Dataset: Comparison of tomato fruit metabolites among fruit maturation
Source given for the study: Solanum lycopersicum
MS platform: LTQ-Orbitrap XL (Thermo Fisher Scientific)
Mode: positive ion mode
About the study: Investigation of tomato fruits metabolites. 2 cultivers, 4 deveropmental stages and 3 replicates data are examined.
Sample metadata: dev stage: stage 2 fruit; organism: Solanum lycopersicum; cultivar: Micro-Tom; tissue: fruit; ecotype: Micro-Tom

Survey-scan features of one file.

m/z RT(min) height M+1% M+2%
199.132 0.43 5.4e4 - -
171.066 0.66 2.3e5 - -
112.112 0.68 7.4e4 - -
424.955 0.70 3.8e5 - -
309.974 0.70 3.5e5 - -
160.181 0.70 3.3e5 - -
270.945 0.70 3.2e5 25 -
337.969 0.70 3.0e5 - -
269.949 0.70 3.0e5 - -
410.923 0.70 2.7e5 - -
216.951 0.70 2.6e5 - -
312.920 0.70 2.5e5 - -
353.947 0.70 2.5e5 - -
329.005 0.70 1.8e5 - -
280.993 0.70 1.7e5 - -
257.977 0.70 1.7e5 - -
311.972 0.70 1.4e5 - -
327.467 0.70 1.4e5 - -
286.958 0.70 1.3e5 - -
296.942 0.70 1.1e5 - -
562.336 0.70 9.1e4 90 -
577.909 0.70 8.4e4 - -
201.974 0.72 3.7e5 - -
303.077 0.72 3.5e5 - -
216.072 0.72 3.4e5 - -
183.963 0.72 3.3e5 - -
130.965 0.72 3.2e5 - -
218.984 0.72 3.2e5 - -
227.984 0.72 3.2e5 - -
184.960 0.72 3.1e5 - -
140.962 0.72 3.0e5 - -
143.997 0.72 2.8e5 - -
254.942 0.72 2.2e5 - -
211.093 0.72 2.0e5 - -
310.975 0.72 1.9e5 - -
187.082 0.72 1.9e5 - -
142.071 0.72 1.5e5 - -
577.842 0.72 1.3e5 - -
102.536 0.72 1.3e5 - -
189.750 0.72 1.3e5 - -
122.532 0.72 1.3e5 - -
189.746 0.72 1.3e5 - -
189.735 0.72 1.3e5 - -
148.976 0.72 1.2e5 - -
189.743 0.72 1.2e5 - -
189.731 0.72 1.2e5 - -
189.728 0.72 1.2e5 - -
192.062 0.72 1.2e5 - -
191.023 0.72 1.1e5 - -
219.984 0.72 1.1e5 - -
189.763 0.72 1.1e5 - -
189.755 0.72 1.0e5 - -
189.720 0.72 1.0e5 - -
189.724 0.72 1.0e5 - -
472.244 0.72 1.0e5 - -
189.710 0.72 9.9e4 - -
577.789 0.72 9.7e4 - -
189.716 0.72 9.7e4 - -
283.026 0.72 9.6e4 - -
129.979 0.72 9.5e4 - -
577.862 0.72 9.4e4 - -
189.766 0.72 9.2e4 - -
189.759 0.72 8.9e4 - -
577.826 0.72 8.1e4 - -
680.031 0.72 8.1e4 - -
457.013 0.72 8.0e4 - -
213.018 0.72 7.7e4 - -
189.773 0.72 7.6e4 - -
189.707 0.72 7.4e4 - -
189.769 0.72 7.1e4 - -
189.703 0.72 7.1e4 - -
346.955 0.72 7.1e4 - -
658.099 0.72 7.1e4 - -
256.940 0.72 6.7e4 - -
153.029 0.72 6.4e4 - -
309.987 0.72 6.2e4 - -
231.035 0.72 5.9e4 - -
577.984 0.72 5.8e4 - -
198.353 0.72 5.8e4 - -
307.990 0.72 5.6e4 - -
189.697 0.72 5.5e4 - -
577.801 0.72 5.2e4 - -
199.214 0.72 5.1e4 - -
189.777 0.72 4.8e4 - -
199.149 0.72 3.9e4 - -
130.086 0.74 3.1e5 - -
102.970 0.74 2.0e5 - -
199.132 0.74 2.0e5 - -
181.988 0.74 1.9e5 - -
190.098 0.74 1.6e5 - -
174.025 0.74 1.4e5 - -
189.748 0.74 1.2e5 - -
189.739 0.74 1.1e5 - -
327.471 0.74 1.1e5 - -
189.757 0.74 1.0e5 - -
189.762 0.74 9.3e4 - -
189.753 0.74 9.0e4 - -
274.140 0.74 6.4e4 - -
189.712 0.74 6.2e4 - -
577.947 0.74 5.9e4 - -
